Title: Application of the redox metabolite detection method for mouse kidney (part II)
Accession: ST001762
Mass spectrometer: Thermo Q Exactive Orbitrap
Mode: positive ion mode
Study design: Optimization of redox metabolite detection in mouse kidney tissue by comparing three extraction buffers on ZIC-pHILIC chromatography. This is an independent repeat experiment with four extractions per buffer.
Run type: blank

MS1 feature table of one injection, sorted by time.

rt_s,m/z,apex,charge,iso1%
268,117.139,2.9e4,-,-
268,208.170,2.6e4,-,-
268,184.133,2.3e4,-,-
269,123.964,3.2e4,-,-
271,212.212,2.9e4,-,-
271,74.060,2.8e4,-,-
271,191.128,2.2e4,-,-
272,405.300,3.4e4,-,-
272,163.112,3.3e4,-,-
272,305.268,3.0e4,-,-
272,445.120,2.9e4,-,-
272,337.143,2.9e4,-,-
272,173.118,2.7e4,-,-
274,174.112,3.3e4,-,-
274,130.966,3.2e4,-,-
274,141.138,2.3e4,-,-
275,849.771,3.1e4,-,-
275,107.070,2.9e4,-,-
275,875.787,2.7e4,-,-
277,825.772,3.2e4,-,-
277,145.122,3.0e4,-,-
277,462.296,2.9e4,-,-
277,344.228,2.8e4,-,-
277,278.903,2.8e4,-,-
278,444.404,3.2e4,-,-
278,223.096,3.0e4,-,-
278,243.226,2.9e4,-,-
278,318.153,2.7e4,-,-
278,158.081,2.5e4,-,-
278,284.294,2.4e4,-,-
281,160.181,3.3e4,-,-
281,254.211,2.8e4,-,-
283,370.432,3.2e4,-,-
283,316.284,3.1e4,-,-
283,612.182,3.1e4,-,-
283,202.144,3.0e4,-,-
283,340.248,3.0e4,-,-
283,342.300,2.7e4,-,-
284,234.134,3.2e4,-,-
284,417.376,3.1e4,-,-
284,601.522,2.8e4,-,-
284,99.055,2.7e4,-,-
286,193.122,3.3e4,-,-
286,107.967,2.7e4,-,-
287,251.046,2.2e4,-,-
289,224.164,2.7e4,-,-
290,476.198,3.0e4,-,-
292,449.293,2.8e4,-,-
292,356.222,2.5e4,-,-
292,907.848,2.4e4,-,-
293,217.154,2.8e4,-,-
295,314.146,3.4e4,-,-
295,243.206,3.3e4,-,-
295,220.182,3.1e4,-,-
295,234.134,3.0e4,-,-
295,326.378,2.9e4,-,-
295,810.752,2.5e4,-,-
295,256.165,2.4e4,-,-
296,257.152,3.1e4,-,-
296,408.368,2.7e4,-,-
296,131.085,2.4e4,-,-
298,212.149,2.8e4,-,-
298,343.295,2.5e4,-,-
298,204.123,2.4e4,-,-
298,227.200,2.4e4,-,-
299,100.039,3.1e4,-,-
299,292.284,3.1e4,-,-
299,360.311,3.0e4,-,-
299,403.916,2.5e4,-,-
299,539.163,2.4e4,-,-
301,346.310,2.9e4,-,-
301,198.001,2.6e4,-,-
302,435.176,2.8e4,-,-
302,315.253,2.7e4,-,-
302,244.118,2.2e4,-,-
302,122.060,2.0e4,-,-
304,371.101,3.4e4,-,-
304,364.342,3.2e4,-,-
304,316.284,2.9e4,-,-
304,480.234,2.9e4,-,-
304,125.107,2.6e4,-,-
304,150.027,2.6e4,-,-
304,208.169,2.4e4,-,-
304,216.196,2.2e4,-,-
305,417.376,3.0e4,-,-
305,210.112,2.7e4,-,-
305,794.722,2.6e4,-,-
305,221.074,2.4e4,-,-
307,129.102,2.6e4,-,-
307,181.122,2.5e4,-,-
307,250.891,2.2e4,-,-
308,390.321,2.8e4,-,-
308,251.046,2.8e4,-,-
308,212.212,2.8e4,-,-
308,107.070,2.3e4,-,-
308,82.014,2.0e4,-,-
310,221.117,3.0e4,-,-
310,284.331,2.9e4,-,-
310,157.086,2.5e4,-,-
310,488.300,2.4e4,-,-
310,225.148,2.2e4,-,-
311,290.268,3.4e4,-,-
311,236.164,2.9e4,-,-
311,184.133,2.6e4,-,-
311,154.123,2.6e4,-,-
311,621.439,2.4e4,-,-
313,354.124,3.2e4,-,-
313,205.137,2.8e4,-,-
313,144.102,2.4e4,-,-
314,264.253,2.4e4,-,-
316,223.096,3.1e4,-,-
316,407.888,3.0e4,-,-
316,121.040,2.9e4,-,-
316,475.318,2.9e4,-,-
316,477.223,2.7e4,-,-
316,306.181,2.1e4,-,-
317,539.164,2.4e4,-,-
319,122.060,3.4e4,-,-
319,91.054,2.6e4,-,-
319,117.139,2.4e4,-,-
319,253.923,2.3e4,-,-
320,89.107,3.1e4,-,-
320,533.387,2.9e4,-,-
320,331.128,2.6e4,-,-
322,158.081,2.6e4,-,-
322,204.123,2.5e4,-,-
322,522.281,2.5e4,-,-
322,174.112,2.3e4,-,-
322,164.136,2.3e4,-,-
323,556.442,3.1e4,-,-
323,403.916,3.0e4,-,-
323,305.268,2.9e4,-,-
323,275.258,2.9e4,-,-
323,200.201,2.6e4,-,-
324,332.005,3.1e4,-,-
324,428.275,3.0e4,-,-
324,141.138,2.6e4,-,-
324,211.107,2.4e4,-,-
326,175.112,2.5e4,-,-
326,227.200,2.5e4,-,-
326,685.202,2.4e4,-,-
326,121.065,2.4e4,-,-
326,326.146,2.2e4,-,-
327,130.966,3.3e4,-,-
327,198.149,2.5e4,-,-
329,520.436,3.2e4,-,-
329,217.107,3.1e4,-,-
329,417.376,2.9e4,-,-
329,184.133,2.7e4,-,-
329,824.767,2.6e4,-,-
329,210.170,2.3e4,-,-
329,221.074,2.2e4,-,-
329,115.112,2.1e4,-,-
330,116.071,2.6e4,-,-
330,157.086,2.5e4,-,-
332,448.349,3.0e4,-,-
332,323.909,3.0e4,-,-
332,213.185,2.5e4,-,-
332,262.165,2.1e4,-,-
333,212.212,3.1e4,-,-
333,243.936,2.2e4,-,-
335,254.211,3.1e4,-,-
335,268.893,2.9e4,-,-
335,330.336,2.8e4,-,-
335,318.153,2.4e4,-,-
335,346.310,2.3e4,-,-
335,343.295,2.2e4,-,-
336,504.861,3.0e4,-,-
336,218.936,2.8e4,-,-
336,208.934,2.6e4,-,-
336,236.073,2.5e4,-,-
336,249.206,2.1e4,-,-
338,337.143,3.1e4,-,-
338,244.118,2.7e4,-,-
339,342.300,2.6e4,-,-
339,196.126,2.5e4,-,-
341,181.122,2.1e4,-,-
344,338.884,2.6e4,-,-
344,217.107,2.5e4,-,-
344,231.124,2.4e4,-,-
345,256.165,3.1e4,-,-
345,417.377,2.7e4,-,-
345,428.275,2.3e4,-,-
347,288.253,3.2e4,-,-
347,260.149,2.9e4,-,-
347,155.070,2.3e4,-,-
347,246.170,2.2e4,-,-
348,223.169,2.3e4,-,-
350,107.967,3.2e4,-,-
350,477.223,2.2e4,-,-
353,570.457,3.1e4,-,-
353,403.916,2.9e4,-,-
353,238.200,2.6e4,-,-
353,475.318,2.6e4,-,-
353,186.196,2.3e4,-,-
354,243.206,3.2e4,-,-
354,236.164,3.1e4,-,-
354,150.027,3.0e4,-,-
354,264.253,2.7e4,-,-
354,462.296,2.6e4,-,-
354,242.175,2.5e4,-,-
354,306.264,2.1e4,-,-
356,435.176,2.5e4,-,-
356,208.934,2.5e4,-,-
356,480.234,2.5e4,-,-
357,388.393,2.4e4,-,-
357,121.101,2.3e4,-,-
359,187.180,3.0e4,-,-
359,123.964,2.8e4,-,-
359,272.258,2.8e4,-,-
359,306.181,2.2e4,-,-
360,443.898,2.6e4,-,-
360,326.146,2.5e4,-,-
362,504.861,3.2e4,-,-
362,759.221,2.8e4,-,-
363,220.182,3.3e4,-,-
363,251.046,2.9e4,-,-
363,417.377,2.6e4,-,-
363,284.331,2.6e4,-,-
363,180.982,2.5e4,-,-
363,360.311,2.5e4,-,-
363,217.154,2.4e4,-,-
365,656.581,2.9e4,-,-
365,241.191,2.6e4,-,-
368,612.182,3.3e4,-,-
368,158.081,3.0e4,-,-
368,173.153,2.8e4,-,-
368,476.198,2.7e4,-,-
368,337.143,2.5e4,-,-
369,292.284,2.8e4,-,-
369,208.169,2.4e4,-,-
369,533.387,2.2e4,-,-
371,221.074,2.8e4,-,-
372,289.273,3.1e4,-,-
372,260.149,2.9e4,-,-
372,213.185,2.9e4,-,-
372,174.112,2.8e4,-,-
372,75.093,2.8e4,-,-
374,407.888,2.5e4,-,-
374,402.883,2.4e4,-,-
375,157.086,3.2e4,-,-
375,400.254,3.1e4,-,-
375,115.112,3.0e4,-,-
375,316.284,2.9e4,-,-
375,202.144,2.6e4,-,-
375,905.833,2.2e4,-,-
377,426.884,3.3e4,-,-
377,195.138,2.5e4,-,-
378,131.085,3.1e4,-,-
378,247.226,3.0e4,-,-
378,391.960,2.5e4,-,-
378,303.903,2.2e4,-,-
380,344.227,2.9e4,-,-
380,425.363,2.6e4,-,-
380,364.342,2.4e4,-,-
380,126.066,2.4e4,-,-
381,204.123,2.7e4,-,-
381,200.201,2.4e4,-,-
383,242.211,2.8e4,-,-
383,257.222,2.7e4,-,-
384,214.253,3.0e4,-,-
384,256.165,2.7e4,-,-
384,203.143,2.7e4,-,-
384,354.124,2.3e4,-,-
384,208.934,2.3e4,-,-
386,105.074,2.8e4,-,-
386,164.136,2.6e4,-,-
387,184.133,2.8e4,-,-
387,401.887,2.7e4,-,-
387,130.050,2.4e4,-,-
387,116.071,2.3e4,-,-
387,91.054,2.3e4,-,-
387,121.101,2.3e4,-,-
389,403.916,2.8e4,-,-
389,238.200,2.6e4,-,-
390,118.068,3.3e4,-,-
390,123.080,3.2e4,-,-
390,413.266,2.9e4,-,-
390,316.284,2.1e4,-,-
392,628.550,2.6e4,-,-
392,417.376,2.1e4,-,-
393,158.986,3.2e4,-,-
393,163.112,3.2e4,-,-
393,215.164,3.1e4,-,-
393,404.236,3.0e4,-,-
393,195.088,2.4e4,-,-
395,399.891,3.0e4,-,-
395,125.107,2.8e4,-,-
395,191.128,2.7e4,-,-
395,259.238,2.5e4,-,-
395,305.251,2.2e4,-,-
396,234.134,2.9e4,-,-
396,337.143,2.6e4,-,-
396,137.096,2.5e4,-,-
396,218.139,2.3e4,-,-
398,289.273,3.1e4,-,-
398,476.322,3.1e4,-,-
398,478.389,2.8e4,-,-
398,480.234,2.6e4,-,-
398,154.123,2.5e4,-,-
398,539.163,2.3e4,-,-
398,444.404,2.2e4,-,-
399,327.253,3.2e4,-,-
399,220.182,2.7e4,-,-
399,236.164,2.7e4,-,-
399,344.227,2.5e4,-,-
401,229.086,3.1e4,-,-
401,212.212,2.7e4,-,-
401,550.217,2.7e4,-,-
401,390.321,2.6e4,-,-
401,238.099,2.6e4,-,-
401,326.146,2.1e4,-,-
401,156.077,1.9e4,-,-
402,444.851,2.3e4,-,-
404,275.258,3.2e4,-,-
404,457.158,2.6e4,-,-
404,158.081,2.5e4,-,-
404,262.165,2.5e4,-,-
404,403.916,2.4e4,-,-
404,428.275,2.3e4,-,-
404,259.190,2.0e4,-,-
405,75.093,2.8e4,-,-
405,181.122,2.8e4,-,-
405,214.253,2.8e4,-,-
405,212.149,2.5e4,-,-
405,230.916,2.4e4,-,-
405,121.065,2.3e4,-,-
407,227.200,2.7e4,-,-
410,229.235,3.0e4,-,-
410,121.040,2.9e4,-,-
410,628.551,2.4e4,-,-
410,214.099,2.3e4,-,-
411,173.153,3.1e4,-,-
411,150.027,3.0e4,-,-
413,300.885,3.0e4,-,-
413,242.211,2.0e4,-,-
414,123.964,3.1e4,-,-
414,298.346,3.0e4,-,-
414,247.226,3.0e4,-,-
414,191.128,2.4e4,-,-
414,195.138,2.1e4,-,-
416,314.146,3.2e4,-,-
416,257.222,3.2e4,-,-
416,145.122,2.9e4,-,-
416,123.080,2.7e4,-,-
416,294.263,2.4e4,-,-
417,115.112,2.6e4,-,-
417,117.139,2.6e4,-,-
417,175.112,2.5e4,-,-
417,223.169,2.2e4,-,-
419,330.336,2.7e4,-,-
419,221.074,2.6e4,-,-
419,111.117,2.2e4,-,-
420,200.201,3.0e4,-,-
420,198.001,2.4e4,-,-
422,91.054,2.4e4,-,-
422,122.060,2.3e4,-,-
422,169.170,2.1e4,-,-
423,151.075,2.5e4,-,-
423,290.884,2.5e4,-,-
425,358.233,2.8e4,-,-
425,145.133,1.9e4,-,-
426,478.389,2.6e4,-,-
426,343.295,2.2e4,-,-
426,130.134,2.1e4,-,-
428,283.165,2.4e4,-,-
428,154.122,2.2e4,-,-
428,125.107,2.2e4,-,-
429,158.081,3.1e4,-,-
429,195.088,2.8e4,-,-
429,186.196,2.5e4,-,-
429,133.101,1.9e4,-,-
431,151.012,2.8e4,-,-
431,173.154,2.6e4,-,-
431,210.185,2.5e4,-,-
432,388.254,2.5e4,-,-
434,238.200,3.0e4,-,-
435,221.117,3.2e4,-,-
435,212.091,3.0e4,-,-
435,165.091,3.0e4,-,-
435,211.108,2.2e4,-,-
435,242.211,2.1e4,-,-
435,284.294,2.0e4,-,-
437,550.217,3.0e4,-,-
437,296.918,2.8e4,-,-
437,400.305,2.6e4,-,-
437,129.102,2.5e4,-,-
437,91.054,2.2e4,-,-
438,482.836,3.2e4,-,-
438,121.040,2.9e4,-,-
438,759.221,2.7e4,-,-
438,330.336,2.2e4,-,-
438,214.253,2.0e4,-,-
440,202.144,2.9e4,-,-
441,283.165,3.0e4,-,-
441,123.964,2.8e4,-,-
441,225.148,2.8e4,-,-
441,123.080,2.6e4,-,-
441,155.154,2.5e4,-,-
443,509.324,3.3e4,-,-
